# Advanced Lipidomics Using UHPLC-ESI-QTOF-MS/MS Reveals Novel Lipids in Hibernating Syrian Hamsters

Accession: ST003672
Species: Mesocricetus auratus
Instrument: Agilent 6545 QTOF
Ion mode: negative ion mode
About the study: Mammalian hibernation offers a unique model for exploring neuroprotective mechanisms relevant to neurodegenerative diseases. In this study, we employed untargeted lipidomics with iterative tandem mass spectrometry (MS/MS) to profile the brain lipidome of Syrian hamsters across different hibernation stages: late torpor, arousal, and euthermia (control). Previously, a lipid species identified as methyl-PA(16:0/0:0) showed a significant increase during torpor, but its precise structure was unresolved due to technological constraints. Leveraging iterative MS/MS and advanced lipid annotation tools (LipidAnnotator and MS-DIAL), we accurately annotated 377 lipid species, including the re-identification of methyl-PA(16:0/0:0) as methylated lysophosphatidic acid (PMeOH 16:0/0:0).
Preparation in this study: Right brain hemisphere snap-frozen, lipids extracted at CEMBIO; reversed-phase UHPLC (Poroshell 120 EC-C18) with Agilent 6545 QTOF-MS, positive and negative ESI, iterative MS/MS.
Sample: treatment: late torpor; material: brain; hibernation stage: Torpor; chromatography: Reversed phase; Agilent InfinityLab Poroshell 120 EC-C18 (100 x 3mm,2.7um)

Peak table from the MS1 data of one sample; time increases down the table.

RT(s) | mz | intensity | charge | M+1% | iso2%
688 | 914.604 | 1.7e3 | 1 | 72 | 40
688 | 886.577 | 1.5e3 | 1 | 71 | 52
688 | 393.317 | 1.1e3 | - | - | -
688 | 1032.809 | 1.1e3 | - | - | -
688 | 850.558 | 1.1e3 | - | - | -
689 | 773.582 | 1.7e3 | 1 | 42 | -
689 | 783.514 | 1.8e3 | - | - | -
689 | 1070.639 | 1.6e3 | 1 | 54 | -
689 | 1026.605 | 1.3e3 | - | - | -
690 | 817.580 | 6.9e3 | - | - | -
690 | 932.647 | 5.5e3 | 1 | 48 | 21
690 | 922.659 | 2.5e3 | 1 | 65 | 30
690 | 866.650 | 2.5e3 | 1 | 55 | -
690 | 525.466 | 1.3e3 | - | - | -
690 | 940.622 | 9.5e2 | - | - | -
690 | 876.572 | 4.5e3 | 1 | 49 | -
690 | 739.565 | 1.8e3 | 1 | 55 | -
690 | 800.541 | 1.5e3 | 1 | 48 | -
690 | 944.602 | 1.5e3 | 1 | 52 | -
690 | 764.558 | 1.3e3 | - | - | -
690 | 675.566 | 1.1e3 | - | - | -
690 | 1694.240 | 1.0e3 | 1 | 118 | 72
691 | 822.579 | 4.5e3 | - | - | -
691 | 1634.229 | 2.7e3 | 1 | 105 | 57
691 | 887.499 | 1.8e3 | 1 | 49 | -
691 | 958.575 | 1.3e3 | 1 | 65 | -
691 | 874.822 | 1.0e3 | 1 | 58 | -
691 | 651.521 | 6.5e3 | 1 | 48 | -
691 | 824.580 | 2.1e3 | 1 | 42 | -
692 | 850.601 | 2.1e3 | - | - | -
692 | 986.583 | 1.4e3 | - | - | -
692 | 905.655 | 1.4e3 | - | - | -
692 | 829.597 | 1.2e3 | - | - | -
693 | 818.579 | 3.5e3 | - | - | -
693 | 1174.633 | 3.3e3 | 1 | 59 | -
693 | 950.606 | 1.4e3 | - | - | -
693 | 405.285 | 1.0e3 | - | - | -
693 | 519.369 | 1.0e3 | - | - | -
693 | 954.638 | 4.9e3 | 1 | 53 | -
693 | 1036.641 | 1.9e3 | 1 | 62 | -
